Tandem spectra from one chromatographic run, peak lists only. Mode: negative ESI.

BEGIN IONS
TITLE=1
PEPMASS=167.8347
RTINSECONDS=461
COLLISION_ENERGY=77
167.8348 100
132.8680 23
47.1288 5
65.3812 4
117.3816 4
66.1550 4
62.3673 4
84.0663 4
42.6679 4
END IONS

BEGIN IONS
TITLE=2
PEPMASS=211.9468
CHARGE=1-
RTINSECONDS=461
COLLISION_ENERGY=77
61.9885 100
211.9469 11
63.9928 4
166.9631 2
72.0712 1
END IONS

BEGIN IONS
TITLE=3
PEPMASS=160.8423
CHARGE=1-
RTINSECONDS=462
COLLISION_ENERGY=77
160.8425 100
61.9884 5
91.0517 1
93.8761 1
55.0679 1
130.1274 1
END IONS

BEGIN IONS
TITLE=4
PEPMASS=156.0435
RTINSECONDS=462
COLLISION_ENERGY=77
61.9885 100
45.9935 3
END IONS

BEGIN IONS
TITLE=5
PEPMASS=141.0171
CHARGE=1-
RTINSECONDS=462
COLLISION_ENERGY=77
59.0139 100
78.2429 2
44.2701 2
88.1111 1
85.8635 1
51.4936 1
71.3456 1
END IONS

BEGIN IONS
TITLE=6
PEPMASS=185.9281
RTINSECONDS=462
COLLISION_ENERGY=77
61.9885 100
169.0605 22
185.9283 21
125.0710 15
72.0092 10
99.0552 7
END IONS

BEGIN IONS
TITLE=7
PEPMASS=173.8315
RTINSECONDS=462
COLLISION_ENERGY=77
173.8318 100
129.1479 22
56.8686 20
57.8586 19
114.3930 18
157.4182 18
131.1924 17
57.1431 17
46.2382 17
END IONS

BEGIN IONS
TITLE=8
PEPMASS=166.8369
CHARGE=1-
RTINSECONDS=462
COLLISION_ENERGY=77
166.8358 100
148.9738 5
82.0555 4
END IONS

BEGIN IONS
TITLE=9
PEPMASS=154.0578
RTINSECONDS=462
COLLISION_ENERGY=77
47.9995 100
53.8964 5
89.3222 5
87.2278 4
END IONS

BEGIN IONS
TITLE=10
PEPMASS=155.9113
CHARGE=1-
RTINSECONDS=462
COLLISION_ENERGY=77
61.9885 100
155.9114 50
45.9935 3
END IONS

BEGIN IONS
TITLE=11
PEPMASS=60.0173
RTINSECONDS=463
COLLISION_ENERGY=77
60.0173 100
END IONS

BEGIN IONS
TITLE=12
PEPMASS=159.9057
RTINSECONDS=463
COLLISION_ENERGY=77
61.9885 100
159.9058 35
45.9936 5
63.9927 2
END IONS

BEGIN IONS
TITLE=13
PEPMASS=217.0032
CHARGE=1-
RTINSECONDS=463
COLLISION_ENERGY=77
59.0139 100
174.9926 33
217.0004 4
86.0252 3
187.0240 2
END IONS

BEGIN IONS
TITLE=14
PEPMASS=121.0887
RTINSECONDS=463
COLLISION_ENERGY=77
121.0888 100
70.1101 4
END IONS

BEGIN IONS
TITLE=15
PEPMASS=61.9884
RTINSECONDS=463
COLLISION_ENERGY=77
61.9885 100
45.9935 7
END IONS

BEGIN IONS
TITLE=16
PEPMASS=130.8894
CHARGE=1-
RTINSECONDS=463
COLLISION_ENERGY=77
130.8895 100
87.0454 1
74.9699 1
61.9045 1
END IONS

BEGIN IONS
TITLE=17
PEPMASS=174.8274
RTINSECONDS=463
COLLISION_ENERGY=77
174.8286 100
42.5910 2
44.0369 2
40.0890 2
END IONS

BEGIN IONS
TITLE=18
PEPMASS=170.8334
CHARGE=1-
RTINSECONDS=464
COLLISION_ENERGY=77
170.8335 100
128.8998 1
END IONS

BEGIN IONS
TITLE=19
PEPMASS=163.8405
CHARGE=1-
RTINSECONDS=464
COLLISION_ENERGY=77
163.8406 100
90.7088 2
92.7195 2
95.7834 1
58.2999 1
117.4918 1
45.1964 1
153.1775 1
105.7390 1
56.8200 1
END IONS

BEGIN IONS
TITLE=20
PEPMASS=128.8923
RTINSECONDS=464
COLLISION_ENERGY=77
128.8924 100
129.0387 2
129.0558 1
END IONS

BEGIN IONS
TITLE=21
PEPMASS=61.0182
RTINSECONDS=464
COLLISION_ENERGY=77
61.0182 100
END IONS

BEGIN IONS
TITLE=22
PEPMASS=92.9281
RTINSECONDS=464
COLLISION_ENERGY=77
92.9282 100
81.4339 5
77.6874 5
END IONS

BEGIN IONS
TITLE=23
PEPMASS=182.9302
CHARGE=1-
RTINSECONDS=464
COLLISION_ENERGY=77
61.9885 100
182.9303 29
45.9935 2
END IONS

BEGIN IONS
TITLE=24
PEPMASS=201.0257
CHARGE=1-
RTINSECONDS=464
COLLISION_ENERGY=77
59.0139 100
201.0249 7
157.0365 7
179.6768 2
162.4320 1
122.2334 1
85.6141 1
114.4978 1
END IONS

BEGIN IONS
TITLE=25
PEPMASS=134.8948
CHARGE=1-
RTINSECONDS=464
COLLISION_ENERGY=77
134.8950 100
99.9259 14
92.0255 2
45.9758 1
END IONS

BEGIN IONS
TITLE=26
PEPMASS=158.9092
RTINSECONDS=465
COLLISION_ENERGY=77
61.9885 100
158.9091 41
116.9288 7
59.0143 5
45.9937 4
144.1695 4
134.9586 4
62.9855 4
137.9520 3
END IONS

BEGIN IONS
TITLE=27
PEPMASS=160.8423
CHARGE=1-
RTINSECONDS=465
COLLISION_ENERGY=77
160.8424 100
61.9886 8
116.9291 1
82.8690 1
END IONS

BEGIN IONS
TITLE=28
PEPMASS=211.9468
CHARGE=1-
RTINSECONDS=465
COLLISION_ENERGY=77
61.9885 100
211.9472 12
63.9928 4
114.0876 3
62.9319 3
152.9155 3
END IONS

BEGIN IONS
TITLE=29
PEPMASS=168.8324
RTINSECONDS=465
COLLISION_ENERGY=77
168.8363 100
126.9040 3
42.9661 2
END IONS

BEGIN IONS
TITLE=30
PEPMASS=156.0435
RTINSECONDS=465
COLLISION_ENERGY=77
61.9884 100
45.9935 3
END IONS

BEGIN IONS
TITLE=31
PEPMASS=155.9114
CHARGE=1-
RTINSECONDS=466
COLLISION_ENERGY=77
61.9885 100
155.9114 50
45.9935 3
END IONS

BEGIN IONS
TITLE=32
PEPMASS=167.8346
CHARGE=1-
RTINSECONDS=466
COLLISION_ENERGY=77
167.8349 100
132.8679 14
145.7762 7
85.1430 6
152.3357 6
94.0343 6
151.7147 6
END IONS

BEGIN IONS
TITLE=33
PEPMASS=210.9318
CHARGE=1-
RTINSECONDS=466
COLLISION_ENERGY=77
61.9884 100
59.0141 7
160.8001 5
49.9151 4
END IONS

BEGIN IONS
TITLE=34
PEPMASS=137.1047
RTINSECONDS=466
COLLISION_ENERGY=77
137.1047 100
99.9263 21
94.9798 6
END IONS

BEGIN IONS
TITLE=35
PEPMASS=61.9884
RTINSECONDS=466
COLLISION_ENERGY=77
61.9885 100
45.9935 7
END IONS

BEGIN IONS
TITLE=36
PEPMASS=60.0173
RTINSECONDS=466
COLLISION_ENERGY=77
60.0173 100
END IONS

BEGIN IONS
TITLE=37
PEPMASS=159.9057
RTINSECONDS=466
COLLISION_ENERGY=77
61.9885 100
159.9057 35
45.9936 4
94.9030 2
END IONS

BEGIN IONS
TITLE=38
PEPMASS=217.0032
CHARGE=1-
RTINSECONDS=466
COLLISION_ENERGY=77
59.0139 100
174.9929 30
217.0022 8
163.8516 3
END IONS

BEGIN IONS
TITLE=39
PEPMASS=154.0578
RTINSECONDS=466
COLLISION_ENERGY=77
47.9996 100
54.3462 7
56.5362 6
END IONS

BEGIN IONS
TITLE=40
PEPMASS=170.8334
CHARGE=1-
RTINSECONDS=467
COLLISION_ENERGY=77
170.8335 100
128.9007 2
79.4373 1
59.4902 1
48.6682 1
42.2823 1
44.9332 1
END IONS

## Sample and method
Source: Escherichia coli
Acquired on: Thermo Orbitrap Exploris 240
Time: 0 h
Strain: clinical isolate
Treatment: untreated growth control
Material: bacterial cell pellet
Project: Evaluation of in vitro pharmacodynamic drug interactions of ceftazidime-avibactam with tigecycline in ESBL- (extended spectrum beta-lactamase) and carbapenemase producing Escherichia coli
